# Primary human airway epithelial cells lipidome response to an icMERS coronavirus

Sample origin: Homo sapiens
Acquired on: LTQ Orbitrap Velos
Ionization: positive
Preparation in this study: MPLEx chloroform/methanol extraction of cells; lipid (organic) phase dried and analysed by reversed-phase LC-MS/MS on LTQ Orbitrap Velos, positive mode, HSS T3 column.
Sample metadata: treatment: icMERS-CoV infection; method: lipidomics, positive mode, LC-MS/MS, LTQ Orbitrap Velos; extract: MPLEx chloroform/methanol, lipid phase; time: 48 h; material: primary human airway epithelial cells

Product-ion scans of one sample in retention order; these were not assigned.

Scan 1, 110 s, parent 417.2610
mz:107.0607 int:10
mz:116.9505 int:17
mz:207.1252 int:11
mz:219.2288 int:11
mz:221.1308 int:7
mz:266.8921 int:8
mz:281.3300 int:8
mz:295.1663 int:10
mz:297.2442 int:13
mz:311.2260 int:10
mz:325.3556 int:17
mz:329.2194 int:28
mz:331.9299 int:10
mz:336.3156 int:9
mz:354.3781 int:14
mz:355.1880 int:9
mz:356.9481 int:29
mz:358.0105 int:9
mz:359.1357 int:46
mz:372.9194 int:14
mz:373.7868 int:9
mz:375.0801 int:13
mz:382.1698 int:17
mz:383.1002 int:13
mz:391.0510 int:12
mz:399.1830 int:100
mz:400.1576 int:79
mz:401.1311 int:15

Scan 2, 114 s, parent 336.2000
mz:101.0719 int:17
mz:115.1176 int:19
mz:135.0485 int:7
mz:137.1224 int:9
mz:149.1139 int:9
mz:163.1809 int:12
mz:183.1213 int:16
mz:187.0679 int:8
mz:197.1271 int:9
mz:201.1344 int:15
mz:217.1033 int:7
mz:236.2642 int:8
mz:247.1467 int:8
mz:248.1729 int:7
mz:274.0992 int:8
mz:275.2623 int:10
mz:275.9163 int:9
mz:277.0518 int:17
mz:283.2021 int:8
mz:290.3462 int:15
mz:292.0670 int:9
mz:293.0751 int:7
mz:293.9938 int:12
mz:294.9229 int:34
mz:300.1327 int:11
mz:301.1883 int:44
mz:318.2543 int:100
mz:319.2144 int:74

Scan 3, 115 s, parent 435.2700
mz:125.1003 int:8
mz:203.2608 int:6
mz:211.0301 int:11
mz:212.9879 int:7
mz:267.2721 int:5
mz:312.3397 int:7
mz:313.2447 int:6
mz:317.1063 int:8
mz:321.0545 int:34
mz:322.9773 int:100
mz:324.0503 int:11
mz:324.9937 int:38
mz:329.1901 int:5
mz:346.1297 int:12
mz:361.3587 int:9
mz:363.2719 int:12
mz:372.3635 int:5
mz:375.1080 int:17
mz:376.1805 int:6
mz:384.1152 int:6
mz:385.4079 int:6
mz:391.2708 int:12
mz:399.1900 int:17
mz:406.2831 int:5
mz:407.2329 int:7
mz:417.2402 int:73
mz:418.2973 int:27
mz:426.1256 int:6

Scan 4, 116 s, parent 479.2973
mz:252.2072 int:10
mz:271.1517 int:8
mz:285.2173 int:10
mz:317.0631 int:10
mz:319.3333 int:13
mz:333.1978 int:9
mz:349.2574 int:17
mz:363.1588 int:9
mz:375.2337 int:23
mz:381.1883 int:15
mz:391.2402 int:8
mz:403.3020 int:12
mz:405.3141 int:16
mz:415.1095 int:14
mz:416.2163 int:12
mz:417.0958 int:14
mz:419.2191 int:36
mz:419.9619 int:13
mz:421.4401 int:33
mz:430.3526 int:11
mz:433.7668 int:9
mz:435.0086 int:33
mz:443.6928 int:18
mz:444.3989 int:11
mz:461.2811 int:96
mz:462.2540 int:100
mz:463.1132 int:17
mz:467.8136 int:21

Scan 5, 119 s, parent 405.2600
mz:171.1558 int:5
mz:183.1070 int:9
mz:241.2266 int:7
mz:263.0945 int:5
mz:267.1653 int:7
mz:289.2014 int:8
mz:307.1883 int:7
mz:315.1520 int:7
mz:327.2289 int:13
mz:333.2686 int:9
mz:341.0597 int:9
mz:343.2466 int:14
mz:345.1272 int:32
mz:347.2623 int:19
mz:349.2018 int:7
mz:351.8504 int:9
mz:356.2226 int:5
mz:359.4131 int:6
mz:361.0735 int:16
mz:362.1983 int:10
mz:364.2024 int:9
mz:369.2190 int:13
mz:370.2399 int:10
mz:375.2919 int:10
mz:377.4126 int:7
mz:378.1704 int:7
mz:387.2325 int:100
mz:388.2000 int:61

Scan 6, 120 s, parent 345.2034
mz:123.0435 int:10
mz:135.0419 int:4
mz:137.0300 int:5
mz:153.0329 int:8
mz:169.0219 int:5
mz:179.0847 int:6
mz:182.9989 int:10
mz:197.1122 int:13
mz:209.0969 int:9
mz:213.1497 int:7
mz:214.1251 int:6
mz:223.1621 int:4
mz:225.0349 int:18
mz:247.0620 int:12
mz:259.8726 int:5
mz:261.1592 int:10
mz:267.1226 int:11
mz:269.1040 int:8
mz:271.1069 int:13
mz:273.0551 int:8
mz:284.9718 int:20
mz:287.1702 int:6
mz:301.2222 int:13
mz:301.8801 int:5
mz:309.2403 int:15
mz:327.1210 int:100
mz:328.0696 int:30

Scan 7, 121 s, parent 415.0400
mz:195.0784 int:11
mz:209.1088 int:8
mz:211.0639 int:8
mz:225.1202 int:8
mz:227.1144 int:8
mz:254.8768 int:9
mz:267.2278 int:19
mz:283.0872 int:18
mz:287.1696 int:7
mz:309.1794 int:7
mz:313.1227 int:18
mz:317.1231 int:13
mz:325.1309 int:12
mz:327.1222 int:29
mz:343.0766 int:8
mz:351.7781 int:11
mz:353.0415 int:12
mz:355.1003 int:33
mz:357.2576 int:17
mz:362.2365 int:9
mz:369.1622 int:25
mz:371.1531 int:29
mz:373.9077 int:7
mz:378.0700 int:11
mz:379.0775 int:32
mz:387.2629 int:7
mz:397.3078 int:100
mz:398.2156 int:41

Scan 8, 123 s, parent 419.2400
mz:117.0491 int:38
mz:127.1117 int:72
mz:181.1197 int:13
mz:201.2030 int:9
mz:211.1314 int:17
mz:219.1199 int:15
mz:221.0799 int:100
mz:275.1920 int:79
mz:277.1105 int:11
mz:287.9204 int:9
mz:293.1679 int:50
mz:297.1435 int:100
mz:323.2043 int:15
mz:338.6875 int:16
mz:345.2062 int:28
mz:359.1521 int:42
mz:359.7903 int:10
mz:361.1671 int:14
mz:373.3648 int:10
mz:375.2158 int:44
mz:376.9926 int:25
mz:378.0303 int:10
mz:383.1049 int:15
mz:384.3956 int:15
mz:387.9269 int:12
mz:401.1625 int:95
mz:402.0659 int:61
mz:402.8882 int:17

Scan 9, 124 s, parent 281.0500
mz:100.0048 int:2
mz:105.0324 int:2
mz:106.9005 int:3
mz:109.0649 int:3
mz:109.1014 int:3
mz:113.0599 int:3
mz:123.0800 int:5
mz:123.1169 int:4
mz:135.1185 int:3
mz:147.1190 int:2
mz:161.0528 int:2
mz:161.1328 int:3
mz:182.9547 int:2
mz:212.9364 int:4
mz:221.1109 int:2
mz:235.1330 int:4
mz:235.2111 int:2
mz:245.1520 int:3
mz:254.9409 int:4
mz:263.0912 int:2
mz:263.1265 int:7
mz:263.1638 int:2
mz:281.0515 int:100

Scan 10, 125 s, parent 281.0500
mz:165.1658 int:6
mz:193.1605 int:5
mz:207.1488 int:5
mz:221.2164 int:5
mz:223.2491 int:7
mz:235.1754 int:18
mz:239.1448 int:6
mz:245.2194 int:6
mz:263.1817 int:100
mz:264.1176 int:6

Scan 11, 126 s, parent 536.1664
mz:149.0452 int:46
mz:167.0558 int:18
mz:221.0846 int:8
mz:223.0639 int:9
mz:239.0954 int:7
mz:281.0516 int:48
mz:299.0623 int:100
mz:341.0182 int:6
mz:344.9770 int:19
mz:359.0291 int:17
mz:415.0371 int:47

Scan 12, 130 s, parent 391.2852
mz:113.1322 int:26
mz:148.9370 int:100
mz:167.0471 int:16
mz:261.1767 int:24
mz:279.1088 int:93
mz:373.2231 int:20
mz:374.1461 int:6

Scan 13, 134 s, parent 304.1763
mz:122.0888 int:5
mz:137.0987 int:5
mz:163.1723 int:5
mz:175.8205 int:7
mz:179.1930 int:6
mz:215.1155 int:12
mz:241.2174 int:11
mz:260.1673 int:10
mz:264.2740 int:5
mz:269.2076 int:15
mz:286.2031 int:33
mz:287.1360 int:100
mz:288.2870 int:5

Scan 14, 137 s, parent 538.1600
mz:149.0452 int:72
mz:150.0442 int:9
mz:151.0420 int:21
mz:167.0558 int:24
mz:168.0543 int:5
mz:169.0521 int:6
mz:221.0846 int:12
mz:223.0651 int:13
mz:225.0458 int:6
mz:239.0954 int:9
mz:281.0519 int:39
mz:282.0518 int:17
mz:283.0490 int:45
mz:299.0623 int:85
mz:300.0633 int:37
mz:301.0595 int:100
mz:328.9635 int:4
mz:343.0151 int:9
mz:344.9767 int:8
mz:345.9785 int:9
mz:346.9743 int:30
mz:359.0298 int:8
mz:360.0287 int:5
mz:361.0266 int:24
mz:415.0376 int:8
mz:416.0370 int:8
mz:417.0355 int:80
mz:505.1049 int:10

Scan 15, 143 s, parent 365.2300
mz:157.1418 int:4
mz:159.1427 int:8
mz:163.0697 int:4
mz:221.1062 int:5
mz:223.2648 int:6
mz:225.1258 int:8
mz:231.1649 int:10
mz:241.2980 int:5
mz:248.0241 int:7
mz:265.2585 int:4
mz:267.0634 int:7
mz:268.0710 int:7
mz:275.3228 int:6
mz:279.1411 int:5
mz:303.1366 int:5
mz:305.1444 int:35
mz:307.1797 int:11
mz:319.3439 int:10
mz:321.2538 int:27
mz:323.1576 int:8
mz:324.1841 int:7
mz:337.2418 int:5
mz:347.1328 int:100
mz:347.9393 int:16
mz:349.3090 int:7
mz:365.2264 int:28

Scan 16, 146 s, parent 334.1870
mz:97.0713 int:24
mz:101.1114 int:16
mz:111.0700 int:9
mz:113.0288 int:20
mz:115.1397 int:14
mz:123.1201 int:10
mz:127.1013 int:10
mz:141.1164 int:8
mz:149.1088 int:6
mz:155.1450 int:5
mz:157.1421 int:15
mz:169.1143 int:8
mz:171.1372 int:16
mz:204.1894 int:5
mz:243.9788 int:9
mz:257.1411 int:14
mz:262.2165 int:17
mz:271.2119 int:6
mz:274.0937 int:7
mz:275.2761 int:6
mz:276.1949 int:6
mz:289.1433 int:13
mz:290.2256 int:5
mz:293.0980 int:7
mz:293.8564 int:7
mz:299.2470 int:10
mz:316.2447 int:56
mz:317.2333 int:100

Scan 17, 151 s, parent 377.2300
mz:278.9646 int:18
mz:289.1827 int:6
mz:303.2407 int:5
mz:317.0586 int:5
mz:331.2674 int:10
mz:332.2372 int:7
mz:333.1287 int:10
mz:334.3622 int:6
mz:341.3573 int:7
mz:342.1997 int:12
mz:359.0772 int:100
mz:360.2238 int:27
mz:361.2576 int:6

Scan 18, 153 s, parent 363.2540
mz:99.0993 int:54
mz:149.0474 int:20
mz:185.1567 int:5
mz:214.2473 int:4
mz:247.2148 int:100
mz:265.2249 int:27
mz:290.2516 int:6
mz:304.3536 int:8
mz:305.2607 int:6
mz:317.1844 int:9
mz:319.1460 int:17
mz:327.2777 int:8
mz:345.1738 int:64
mz:346.2138 int:30
mz:347.1479 int:11

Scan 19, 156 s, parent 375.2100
mz:165.1672 int:5
mz:193.0723 int:5
mz:207.1977 int:8
mz:227.1661 int:5
mz:239.1261 int:5
mz:255.1617 int:14
mz:263.1767 int:6
mz:265.1794 int:8
mz:270.1079 int:6
mz:277.3156 int:12
mz:278.1989 int:12
mz:279.1525 int:6
mz:286.2042 int:6
mz:301.0751 int:5
mz:312.3088 int:10
mz:313.2618 int:6
mz:315.1179 int:7
mz:317.0565 int:11
mz:317.8901 int:5
mz:329.1727 int:10
mz:330.1116 int:8
mz:331.1698 int:24
mz:333.1778 int:4
mz:339.3085 int:13
mz:347.1620 int:9
mz:357.2468 int:100
mz:358.2959 int:40
mz:359.1676 int:10

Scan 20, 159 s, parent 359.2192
mz:213.0909 int:7
mz:215.1499 int:5
mz:227.2461 int:6
mz:239.2804 int:5
mz:241.1501 int:4
mz:299.1805 int:10
mz:300.1886 int:4
mz:313.2803 int:19
mz:314.2037 int:11
mz:315.1919 int:7
mz:316.2527 int:6
mz:323.2703 int:12
mz:324.2841 int:10
mz:327.2690 int:10
mz:331.2232 int:9
mz:341.2216 int:100
mz:342.1932 int:63

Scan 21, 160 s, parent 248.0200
mz:188.1526 int:5
mz:202.1173 int:6
mz:204.1162 int:4
mz:213.0624 int:8
mz:220.1426 int:10
mz:229.2683 int:5
mz:230.1171 int:43
mz:231.0272 int:100

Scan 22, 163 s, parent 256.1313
mz:156.1387 int:16
mz:174.1493 int:100
mz:256.1317 int:13

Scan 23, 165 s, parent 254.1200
mz:156.1166 int:100
mz:196.0505 int:31
mz:236.0918 int:34
mz:237.1452 int:4

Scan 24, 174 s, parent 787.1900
mz:184.0405 int:37
mz:601.6012 int:43
mz:602.5774 int:100
mz:605.6340 int:12
mz:631.8121 int:5
mz:632.6956 int:11
mz:633.7072 int:26
mz:688.5017 int:6
mz:689.6351 int:8
mz:768.7930 int:5
mz:769.5044 int:37
mz:770.4834 int:9
mz:775.8820 int:5

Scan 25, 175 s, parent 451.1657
mz:331.1379 int:5
mz:387.2138 int:58
mz:395.1209 int:100
mz:433.1975 int:63

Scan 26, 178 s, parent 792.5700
mz:605.6888 int:13
mz:606.7433 int:17
mz:607.6263 int:100
mz:774.5511 int:10

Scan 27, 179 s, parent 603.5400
mz:149.1265 int:12
mz:163.1785 int:7
mz:235.2609 int:7
mz:245.2182 int:9
mz:247.2838 int:29
mz:263.1989 int:18
mz:265.2122 int:100
mz:319.3203 int:54
mz:321.3152 int:38
mz:339.3119 int:9
mz:341.3114 int:76
mz:429.2064 int:7
mz:504.3661 int:8
mz:522.3648 int:15
mz:529.6270 int:34
mz:540.4398 int:14
mz:541.4671 int:7
mz:543.4454 int:10
mz:547.4260 int:10
mz:550.4038 int:11
mz:557.4156 int:11
mz:559.5784 int:7
mz:567.3558 int:14
mz:568.3102 int:37
mz:585.3857 int:72
mz:586.3400 int:66
mz:587.2858 int:7
mz:593.5313 int:11

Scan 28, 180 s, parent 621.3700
mz:109.0288 int:32
mz:131.0699 int:5
mz:133.0860 int:100
mz:133.9852 int:5
mz:135.0449 int:6
mz:149.0234 int:30
mz:153.0546 int:27
mz:177.1119 int:28
mz:193.0497 int:46
mz:195.1236 int:15
mz:221.1367 int:6
mz:237.0757 int:9
mz:239.1491 int:27
mz:241.1081 int:10
mz:253.1996 int:5
mz:283.1765 int:20
mz:303.7495 int:5
mz:327.2006 int:15
mz:371.2284 int:18
mz:415.2518 int:20
mz:449.0201 int:6
mz:459.2811 int:9
mz:479.2531 int:7
mz:523.2751 int:10
mz:567.3033 int:16
mz:577.1342 int:88
mz:578.1354 int:10
mz:611.3344 int:11

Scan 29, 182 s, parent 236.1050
mz:178.1481 int:4
mz:219.1522 int:100
mz:219.9436 int:5

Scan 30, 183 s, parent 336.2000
mz:97.0938 int:17
mz:99.0724 int:10
mz:101.0867 int:17
mz:109.0662 int:7
mz:111.0548 int:8
mz:113.0857 int:11
mz:114.9905 int:23
mz:123.0719 int:19
mz:131.0331 int:14
mz:138.1358 int:7
mz:155.0599 int:11
mz:169.0444 int:17
mz:179.1334 int:7
mz:201.1721 int:8
mz:248.2234 int:7
mz:251.1325 int:18
mz:261.1622 int:10
mz:269.2097 int:7
mz:273.2996 int:7
mz:276.1622 int:8
mz:278.1558 int:16
mz:285.1545 int:8
mz:291.1653 int:39
mz:300.2506 int:10
mz:301.1531 int:25
mz:318.1683 int:100
mz:319.1221 int:82
mz:327.3771 int:6

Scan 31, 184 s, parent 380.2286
mz:103.0304 int:4
mz:121.0882 int:6
mz:180.1385 int:100
mz:194.0886 int:7
mz:194.9937 int:5
mz:198.1475 int:8
mz:231.1358 int:6
mz:232.1400 int:12
mz:238.1802 int:40
mz:242.0873 int:5
mz:254.2421 int:5
mz:278.1155 int:38
mz:278.1810 int:5
mz:292.1620 int:14
mz:292.1975 int:13
mz:293.9936 int:5
mz:320.1560 int:27
mz:322.1358 int:8
mz:336.1579 int:47
mz:348.1726 int:13
mz:355.3490 int:5
mz:362.2007 int:10

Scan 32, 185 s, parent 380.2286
mz:180.1293 int:7
mz:217.0622 int:20
mz:232.2061 int:10
mz:265.1546 int:9
mz:266.1353 int:8
mz:267.1838 int:8
mz:278.1484 int:12
mz:280.0282 int:8
mz:291.2029 int:11
mz:292.2675 int:32
mz:295.2563 int:8
mz:298.1246 int:22
mz:299.1061 int:83
mz:306.1807 int:8
mz:319.2959 int:7
mz:320.2385 int:37
mz:321.3119 int:9
mz:322.2017 int:14
mz:323.1286 int:13
mz:334.2091 int:14
mz:336.3216 int:25
mz:344.3236 int:8
mz:345.2285 int:9
mz:348.2319 int:15
mz:362.2201 int:100
mz:363.2280 int:47
mz:371.1603 int:25
mz:371.9354 int:14

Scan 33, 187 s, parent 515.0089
mz:104.9926 int:38
mz:186.9957 int:100
mz:268.9990 int:55

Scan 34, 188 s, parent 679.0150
mz:104.9926 int:37
mz:186.9957 int:100
mz:268.9991 int:72

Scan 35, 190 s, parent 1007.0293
mz:186.9950 int:12
mz:268.9989 int:100
mz:351.0023 int:9
mz:433.0040 int:17

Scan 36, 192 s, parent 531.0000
mz:104.9925 int:12
mz:144.9848 int:18
mz:186.9955 int:26
mz:202.9692 int:7
mz:226.9881 int:100
mz:268.9989 int:26

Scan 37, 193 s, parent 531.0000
mz:367.0362 int:4
mz:449.0287 int:15
mz:473.0166 int:38
mz:486.2633 int:6
mz:487.0724 int:100
mz:487.8457 int:5

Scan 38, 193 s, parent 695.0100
mz:104.9923 int:4
mz:144.9847 int:6
mz:186.9955 int:19
mz:202.9693 int:6
mz:226.9881 int:100
mz:268.9988 int:56
mz:284.9723 int:10
mz:308.9919 int:7
mz:390.9942 int:10

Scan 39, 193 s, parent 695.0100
mz:531.0288 int:30
mz:613.1941 int:8
mz:637.0349 int:54
mz:650.4074 int:13
mz:651.1071 int:100

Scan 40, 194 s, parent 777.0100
mz:569.1530 int:5
mz:613.0463 int:38
mz:647.5699 int:7
mz:687.9391 int:5
mz:695.1948 int:16
mz:701.1534 int:13
mz:717.6681 int:8
mz:719.0553 int:62
mz:733.0488 int:100
mz:738.9084 int:6
mz:743.5490 int:4
mz:755.1322 int:8
mz:760.8350 int:5

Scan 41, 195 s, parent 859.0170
mz:235.0311 int:7
mz:355.3348 int:6
mz:365.3698 int:13
mz:399.7154 int:5
mz:415.7297 int:13
mz:426.4406 int:6
mz:561.2976 int:11
mz:565.5279 int:7
mz:597.4008 int:5
mz:604.4673 int:5
mz:609.5388 int:5
mz:610.4430 int:6
mz:612.9597 int:5
mz:676.7054 int:8
mz:693.7390 int:8
mz:695.1362 int:76
mz:711.9364 int:7
mz:726.6211 int:10
mz:776.9644 int:36
mz:783.1184 int:16
mz:784.6720 int:19
mz:785.7493 int:10
mz:799.8596 int:11
mz:801.2474 int:39
mz:815.0165 int:100
mz:821.1951 int:24
mz:827.3665 int:18
mz:841.4766 int:30

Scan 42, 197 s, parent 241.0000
mz:77.0426 int:14
mz:105.0734 int:5
mz:123.1088 int:6
mz:144.9698 int:16
mz:158.9933 int:100
mz:159.9659 int:5
mz:165.9672 int:5
mz:183.1480 int:5
mz:199.1904 int:6
mz:205.2418 int:13
mz:209.1924 int:25
mz:223.0995 int:89
mz:224.2161 int:4
mz:226.9930 int:83

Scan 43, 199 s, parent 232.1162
mz:115.0196 int:8
mz:132.1754 int:9
mz:150.0398 int:22
mz:151.0129 int:6
mz:155.1008 int:5
mz:186.0423 int:4
mz:188.0256 int:9
mz:189.0997 int:7
mz:197.0906 int:27
mz:215.1416 int:100
mz:216.0602 int:5
mz:217.2745 int:7

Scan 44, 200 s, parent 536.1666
mz:149.0452 int:46
mz:167.0558 int:19
mz:221.0848 int:9
mz:223.0640 int:10
mz:239.0956 int:7
mz:281.0518 int:48
mz:299.0625 int:100
mz:341.0183 int:7
mz:344.9773 int:20
mz:359.0295 int:17
mz:415.0374 int:46

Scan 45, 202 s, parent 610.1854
mz:149.0451 int:16
mz:167.0556 int:6
mz:221.0847 int:23
mz:239.0953 int:18
mz:281.0517 int:10
mz:285.0101 int:27
mz:299.0623 int:22
mz:344.9770 int:5
mz:355.0706 int:100
mz:400.9857 int:10
mz:415.0374 int:10
mz:418.9959 int:9

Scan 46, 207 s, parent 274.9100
mz:99.1163 int:11
mz:128.9156 int:6
mz:146.1039 int:8
mz:151.0851 int:7
mz:152.0558 int:8
mz:156.1585 int:6
mz:163.0856 int:14
mz:164.0057 int:8
mz:165.1850 int:12
mz:170.0967 int:5
mz:177.1047 int:11
mz:196.9943 int:5
mz:203.1769 int:8
mz:215.1275 int:19
mz:229.1129 int:23
mz:231.1953 int:13
mz:232.1834 int:21
mz:239.1379 int:32
mz:240.1535 int:9
mz:247.3133 int:38
mz:256.2570 int:11
mz:257.1497 int:100
mz:258.1177 int:63

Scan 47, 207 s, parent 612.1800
mz:128.9540 int:5
mz:149.0450 int:24
mz:151.0420 int:5
mz:167.0555 int:9
mz:221.0845 int:23
mz:222.0849 int:7
mz:223.0811 int:11
mz:239.0951 int:21
mz:240.0956 int:5
mz:241.0915 int:8
mz:281.0513 int:9
mz:282.0523 int:4
mz:283.0490 int:7
mz:285.0103 int:20
mz:286.0103 int:10
mz:287.0070 int:17
mz:299.0618 int:17
mz:300.0612 int:9
mz:301.0587 int:18
mz:346.9738 int:5
mz:355.0704 int:70
mz:356.0709 int:38
mz:357.0681 int:100
mz:402.9838 int:12
mz:417.0349 int:15
mz:420.9934 int:11
mz:491.0576 int:6

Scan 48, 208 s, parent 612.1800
mz:221.1049 int:7
mz:281.0846 int:6
mz:283.0883 int:5
mz:355.0732 int:61
mz:356.0474 int:42
mz:357.0531 int:100
mz:373.1490 int:6
mz:579.0788 int:10
mz:595.2081 int:10

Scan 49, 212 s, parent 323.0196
mz:97.0931 int:5
mz:138.1178 int:4
mz:150.1251 int:5
mz:157.0243 int:4
mz:181.1578 int:7
mz:189.0997 int:8
mz:203.1436 int:5
mz:211.0611 int:10
mz:211.8637 int:6
mz:221.1803 int:5
mz:235.2420 int:6
mz:261.0951 int:5
mz:263.1401 int:16
mz:276.2298 int:7
mz:277.1226 int:5
mz:279.0993 int:6
mz:281.3013 int:9
mz:291.2951 int:9
mz:305.3188 int:100
mz:306.2804 int:12

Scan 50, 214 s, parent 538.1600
mz:149.0451 int:73
mz:150.0441 int:12
mz:151.0417 int:21
mz:167.0557 int:30
mz:169.0521 int:7
mz:221.0839 int:11
mz:223.0648 int:11
mz:225.0588 int:7
mz:239.0952 int:8
mz:281.0515 int:33
mz:282.0519 int:17
mz:283.0489 int:43
mz:299.0620 int:81
mz:300.0626 int:36
mz:301.0594 int:100
mz:343.0169 int:6
mz:344.9770 int:8
mz:345.9764 int:6
mz:346.9748 int:27
mz:359.0290 int:7
mz:360.0299 int:5
mz:361.0264 int:18
mz:415.0363 int:9
mz:416.0356 int:11
mz:417.0350 int:77
mz:505.1043 int:5

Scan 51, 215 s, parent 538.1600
mz:281.0738 int:8
mz:283.0534 int:11
mz:505.1638 int:40
mz:520.0810 int:6
mz:521.1868 int:100
